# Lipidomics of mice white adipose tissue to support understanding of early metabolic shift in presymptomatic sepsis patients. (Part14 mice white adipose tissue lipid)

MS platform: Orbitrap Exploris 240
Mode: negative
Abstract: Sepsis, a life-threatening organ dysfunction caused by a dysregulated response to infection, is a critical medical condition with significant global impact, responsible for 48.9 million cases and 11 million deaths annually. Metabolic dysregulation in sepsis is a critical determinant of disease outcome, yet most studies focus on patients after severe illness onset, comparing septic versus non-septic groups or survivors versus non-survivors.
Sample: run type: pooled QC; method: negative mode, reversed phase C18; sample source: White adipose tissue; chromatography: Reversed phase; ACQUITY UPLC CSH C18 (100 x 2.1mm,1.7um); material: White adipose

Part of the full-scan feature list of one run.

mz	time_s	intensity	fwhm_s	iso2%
743.139	243	1.8e6	4	69
202.079	243	2.3e6	9	-
849.110	243	1.6e6	4	83
203.087	243	7.2e5	8	-
523.061	243	7.0e5	4	32
444.106	243	6.6e5	4	90
1372.311	243	5.9e5	3	67
711.148	243	4.7e5	5	-
645.101	243	4.6e5	4	-
713.147	243	4.5e5	5	-
1371.311	243	3.4e5	3	-
921.033	243	3.3e5	6	-
663.089	243	3.3e5	5	40
821.115	244	2.6e6	4	74
249.978	244	4.5e5	33	-
235.926	244	4.1e5	35	-
712.149	244	3.9e5	5	-
774.039	245	3.0e6	7	88
920.033	245	3.3e5	7	-
782.073	245	3.1e5	6	-
755.114	245	2.2e6	7	49
725.122	246	2.0e6	10	-
732.155	246	1.8e6	4	36
731.159	247	2.2e6	5	-
922.078	247	8.6e5	5	105
903.152	247	5.7e5	5	69
932.106	247	5.2e5	5	100
647.129	247	4.5e5	11	-
935.107	247	6.1e5	8	46
611.133	248	5.2e5	5	-
1420.264	248	4.2e5	3	-
948.182	248	3.9e5	5	40
612.133	248	3.7e5	5	25
947.181	248	3.7e5	6	-
746.167	248	3.4e5	4	-
461.116	248	2.5e6	5	21
593.122	248	2.0e6	4	-
445.084	248	1.9e6	9	22
669.119	248	1.8e6	5	49
298.047	248	1.5e6	5	-
719.150	248	1.3e6	5	63
371.066	248	1.2e6	4	17
225.025	248	1.0e6	4	-
299.043	248	8.8e5	4	-
299.027	248	4.5e5	6	-
1083.347	248	3.5e5	3	57
868.048	248	3.5e5	5	85
646.131	248	3.3e5	12	-
224.027	249	1.3e6	5	-
783.093	249	6.6e5	5	-
655.068	250	2.4e6	5	45
731.177	250	1.2e6	6	15
844.035	250	1.2e6	6	61
859.111	250	9.1e5	5	56
1360.277	250	6.1e5	5	94
781.094	250	4.8e5	5	-
791.124	250	4.8e5	4	44
782.094	250	4.1e5	4	-
1350.246	250	4.1e5	5	-
808.110	250	3.8e5	6	62
667.194	250	1.1e6	4	32
834.005	250	1.0e6	5	79
815.081	250	5.7e5	5	-
357.014	250	4.4e5	7	23
666.197	250	3.2e5	3	-
768.109	251	3.3e6	5	41
1300.292	251	8.8e5	4	104
1290.263	251	7.5e5	5	-
711.161	251	6.8e5	5	-
645.131	251	6.2e5	12	-
782.161	251	4.7e5	5	60
772.137	251	4.5e5	5	67
753.207	251	3.6e5	5	28
748.051	252	3.5e6	5	87
742.017	252	3.4e5	5	-
754.077	252	1.1e6	6	58
738.020	252	7.4e5	7	103
744.047	253	1.9e6	7	77
713.148	253	8.9e5	5	42
723.148	253	4.6e5	10	-
726.122	254	1.2e6	7	31
734.018	254	9.9e5	6	103
804.014	256	4.3e5	10	-
805.015	256	3.6e5	7	-
654.302	256	3.3e5	4	-
806.009	256	3.2e5	9	-
810.035	256	3.1e6	5	44
828.094	256	2.6e6	5	53
669.120	256	9.9e5	9	46
719.150	256	5.7e5	5	74
894.063	256	4.7e5	4	102
904.093	256	3.5e5	5	52
873.162	256	3.4e5	5	-
879.193	256	3.2e5	4	67
581.069	256	3.2e5	5	-
808.037	257	2.8e6	5	-
802.141	257	1.4e6	5	9
595.101	257	9.8e5	6	40
371.066	257	6.9e5	5	18
731.159	258	4.4e5	3	53
219.845	258	3.2e5	9	-
844.035	259	1.8e6	4	58
815.082	259	1.6e6	4	64
859.113	259	6.1e5	4	57
783.093	259	4.2e5	5	-
834.006	259	2.5e6	4	87
781.093	259	4.8e5	3	-
785.090	259	4.1e5	10	53
655.067	260	9.9e5	5	46
715.126	260	5.9e5	8	-
579.071	261	8.0e5	5	-
950.117	261	3.9e5	6	-
798.128	262	1.7e6	9	-
934.066	262	1.7e6	6	62
879.041	262	9.0e5	7	-
882.038	262	5.6e5	7	-
930.057	262	5.0e5	9	-
780.117	262	4.9e5	8	-
580.071	262	4.9e5	4	-
908.975	262	4.2e5	9	-
699.096	262	3.3e5	5	-
924.037	263	3.3e6	7	91
731.066	263	2.1e6	5	54
849.111	263	2.1e6	5	73
871.007	263	9.5e5	8	-
938.093	263	9.2e5	7	92
909.112	263	6.4e5	8	-
891.071	263	4.7e5	7	-
890.069	263	4.2e5	7	-
873.006	263	4.1e5	7	-
974.021	263	3.6e5	7	98
461.116	263	2.5e6	6	26
507.121	263	1.1e6	7	27
431.032	263	5.7e5	5	-
948.119	263	4.9e5	7	-
732.176	263	3.4e5	22	-
965.080	263	3.2e5	3	66
903.980	264	7.3e5	8	-
869.009	265	9.1e5	7	-
881.037	265	8.5e5	7	-
872.011	265	6.8e5	6	-
781.115	265	5.9e5	6	-
880.194	265	5.8e5	4	-
787.147	265	5.3e5	8	-
941.087	265	5.3e5	8	-
879.116	265	4.7e5	5	-
912.010	265	4.2e5	9	-
811.127	265	3.5e5	2	-
919.165	265	3.4e5	6	-
1488.285	265	1.3e6	4	100
1487.285	265	8.7e5	3	-
779.114	265	6.1e5	7	-
880.042	265	5.7e5	8	-
880.119	265	4.5e5	7	-
889.068	265	4.3e5	8	-
931.060	265	3.9e5	5	-
896.036	265	3.5e5	9	-
1397.234	265	3.5e5	3	-
653.088	266	1.9e6	5	34
905.977	266	1.1e6	8	61
801.137	266	1.1e6	17	-
203.087	266	1.1e6	8	-
745.049	266	9.0e5	5	-
821.119	266	6.8e5	5	59
1399.236	266	6.6e5	3	52
848.041	266	6.3e5	11	-
719.148	266	5.7e5	9	-
879.195	266	5.7e5	4	-
203.074	266	4.5e5	9	-
815.140	266	4.1e5	5	-
1014.087	266	3.2e5	7	-
599.060	266	3.2e5	8	-
797.126	267	3.4e6	9	-
717.104	267	3.2e6	8	50
297.047	267	2.4e6	6	-
824.146	267	1.7e6	10	78
371.066	267	1.7e6	5	-
888.011	267	1.5e6	12	45
886.013	267	1.4e6	12	-
521.082	267	1.3e6	6	38
1337.266	267	9.6e5	3	-
1249.215	267	9.5e5	3	59
762.150	267	9.1e5	7	34
761.148	267	9.0e5	8	-
373.045	267	8.1e5	6	-
581.050	267	8.0e5	5	38
1247.219	267	8.0e5	3	-
372.066	267	7.4e5	4	-
567.087	267	7.3e5	6	-
881.193	267	5.3e5	3	-
447.063	267	5.1e5	6	-
858.070	267	4.5e5	5	-
569.086	267	3.7e5	5	-
440.888	267	3.5e5	9	-
201.071	267	3.1e5	5	-
299.026	267	6.8e5	5	-
568.089	267	4.5e5	6	-
721.146	267	4.3e5	6	-
339.199	267	3.4e5	12	-
611.132	267	3.3e5	6	-
1025.161	268	1.9e6	4	88
739.052	268	1.2e6	5	52
729.024	268	8.3e5	6	66
683.135	268	8.2e5	5	43
1332.174	268	5.7e5	5	108
737.013	268	4.5e5	5	-
935.112	268	4.0e5	8	-
242.943	268	3.9e5	48	-
288.936	268	3.2e5	19	-
792.071	268	3.1e5	5	-
593.122	269	2.9e6	6	32
1115.211	269	1.4e6	4	102
769.148	269	5.9e5	4	55
772.025	269	3.5e5	7	-
813.974	269	3.4e5	5	-
756.054	269	3.4e5	6	-
767.988	269	2.1e6	10	28
727.102	269	2.1e6	6	49
778.012	269	1.2e6	11	-
798.100	269	8.5e5	5	-
834.035	269	6.4e5	7	51
881.083	269	3.4e5	4	67
851.110	269	3.4e5	5	-
788.076	270	1.5e6	7	75
755.961	270	9.8e5	10	61
824.003	270	7.7e5	6	99
753.964	270	7.0e5	9	-
780.046	270	5.1e5	6	79
739.011	270	4.3e5	7	-
718.995	270	4.3e5	5	101
815.973	270	3.5e5	6	55
654.302	271	1.9e6	5	-
695.129	271	7.3e5	7	46
761.997	271	3.5e5	5	-
724.083	271	3.3e5	5	42
714.055	271	5.2e5	5	68
564.344	272	1.4e6	5	-
706.023	272	3.7e5	5	34
346.177	272	3.3e5	4	-
789.144	275	2.7e6	5	51
715.125	275	6.1e5	6	-
609.153	275	5.1e5	5	28
905.111	275	4.2e5	5	-
664.435	275	3.1e5	5	-
877.119	276	4.3e5	5	72
738.014	276	3.1e5	8	-
669.120	276	2.4e6	8	31
579.070	276	2.0e6	12	-
795.146	276	5.2e5	7	-
797.145	278	4.4e5	7	-
744.047	278	1.5e6	8	69
725.121	278	1.1e6	8	41
754.076	278	7.8e5	9	-
581.068	278	7.4e5	18	-
734.018	278	5.5e5	8	106
822.166	278	5.0e5	8	54
796.147	278	4.1e5	8	-
886.027	278	3.4e5	3	-
884.034	278	3.1e5	5	-
829.134	279	2.2e6	6	55
256.955	280	4.0e5	12	-
833.119	280	3.9e5	7	-
206.973	281	2.0e6	14	2
210.950	281	4.1e5	13	-
219.845	281	3.7e5	12	-
686.476	281	3.1e5	5	-
221.025	282	3.3e5	12	-
695.130	282	6.4e5	3	-
714.054	282	4.4e5	2	56
704.026	282	3.2e5	2	-
910.004	282	3.1e5	3	103
758.497	283	1.6e6	5	-
891.084	283	4.0e5	3	-
743.138	284	2.8e6	5	-
904.113	284	2.0e6	3	23
896.082	284	1.7e6	4	-
878.157	284	5.3e5	3	-
671.097	284	2.7e6	5	-
791.143	284	1.4e6	3	-
952.096	284	3.5e5	3	-
886.051	286	2.1e6	25	-
858.116	286	1.3e6	8	-
804.118	286	3.0e6	5	-
883.056	286	2.8e6	24	-
243.053	286	1.9e6	6	-
929.075	286	1.5e6	4	88
507.121	286	1.2e6	8	-
901.080	286	1.2e6	5	-
859.114	286	1.1e6	8	-
847.206	286	1.0e6	5	-
848.089	286	9.2e5	8	-
505.122	286	8.5e5	5	-
227.022	286	6.5e5	6	-
804.099	287	3.1e6	6	47
820.186	287	2.8e6	10	68
828.196	287	2.0e6	6	-
821.115	287	2.0e6	4	69
203.074	287	1.7e6	6	-
690.450	287	1.5e6	6	-
804.276	287	1.5e6	7	-
905.075	287	1.2e6	4	-
933.075	287	1.1e6	4	-
849.084	287	1.0e6	8	-
928.075	287	8.7e5	6	-
201.071	287	8.7e5	6	-
837.174	287	7.9e5	8	-
839.174	287	7.2e5	6	-
899.081	287	7.2e5	6	-
922.027	287	7.1e5	6	-
227.492	287	6.7e5	7	-
910.077	287	2.7e6	4	26
857.117	287	2.5e6	6	-
581.140	287	2.0e6	5	34
783.188	287	1.4e6	5	43
200.802	287	1.2e6	5	-
900.081	287	1.1e6	5	-
847.087	287	1.0e6	10	-
201.052	287	1.0e6	5	-
201.302	287	7.6e5	6	-
391.092	287	7.1e5	6	-
227.496	287	6.7e5	5	-
942.068	287	5.9e5	12	-
909.077	288	1.9e6	5	-
811.191	288	1.0e6	6	-
317.072	288	7.5e5	6	-
732.176	288	6.8e5	7	-
871.184	288	5.1e5	8	-
953.121	289	8.1e5	7	86
860.114	289	7.2e5	8	-
920.031	289	6.4e5	14	-
834.188	289	5.9e5	6	-
897.082	289	1.0e6	14	-
656.159	289	4.9e5	11	-
713.146	290	1.6e6	5	-
759.151	290	1.5e6	3	63
670.120	290	8.5e5	4	-
877.213	291	4.1e5	4	-
654.302	291	1.4e6	5	-
715.125	291	7.1e5	5	-
447.063	291	4.3e5	10	-
918.031	291	4.0e5	5	-
952.095	291	3.4e5	4	-
784.513	291	3.4e5	2	-
876.158	292	3.4e6	14	-
893.155	292	2.4e6	5	69
595.100	292	3.7e5	5	-
902.114	293	3.3e6	9	64
939.161	293	7.5e5	5	-
941.155	293	6.4e5	6	-
888.051	293	6.3e5	22	-
898.081	293	3.9e5	8	-
943.070	293	3.5e5	10	-
882.055	293	3.4e6	26	-
695.130	293	4.4e5	3	-
944.064	293	4.0e5	5	-
542.442	293	3.9e5	5	-
655.158	295	5.2e5	19	-
297.153	295	3.1e5	8	-
803.114	295	4.6e5	5	-
870.010	296	5.8e5	7	-
339.199	296	3.7e5	7	-
717.105	297	1.9e6	4	47
858.131	297	1.3e6	7	38
940.089	297	6.8e5	7	-
880.039	297	6.7e5	6	-
889.067	297	5.9e5	5	-
325.184	297	5.7e5	12	-
787.147	297	5.5e5	7	-
788.147	297	5.2e5	6	-
976.020	297	5.1e5	7	-
974.019	297	4.6e5	6	-
599.061	297	3.7e5	5	-
907.058	297	3.6e5	6	-
779.116	297	3.2e6	5	80
653.088	297	1.8e6	5	31
581.049	297	1.8e6	5	40
806.135	297	1.5e6	7	77
877.112	297	1.4e6	6	77
881.035	297	8.9e5	7	-
672.025	297	5.2e5	5	-
703.092	297	5.0e5	5	-
1489.283	297	4.9e5	3	-
320.886	297	4.0e5	8	-
942.077	297	3.9e5	9	-
984.050	297	3.5e5	6	-
906.063	297	3.4e5	8	-
871.006	298	9.3e5	7	44
869.010	298	7.3e5	7	-
948.118	298	7.0e5	6	72
729.086	298	4.6e5	8	-
299.026	298	4.1e5	12	-
815.140	298	3.4e5	5	-
934.067	299	2.0e6	7	68
857.131	299	1.8e6	7	-
849.111	299	1.8e6	5	69
938.093	299	1.0e6	7	-
879.040	299	9.7e5	6	-
905.978	299	8.7e5	6	58
903.980	299	5.2e5	7	-
919.166	299	4.2e5	7	-
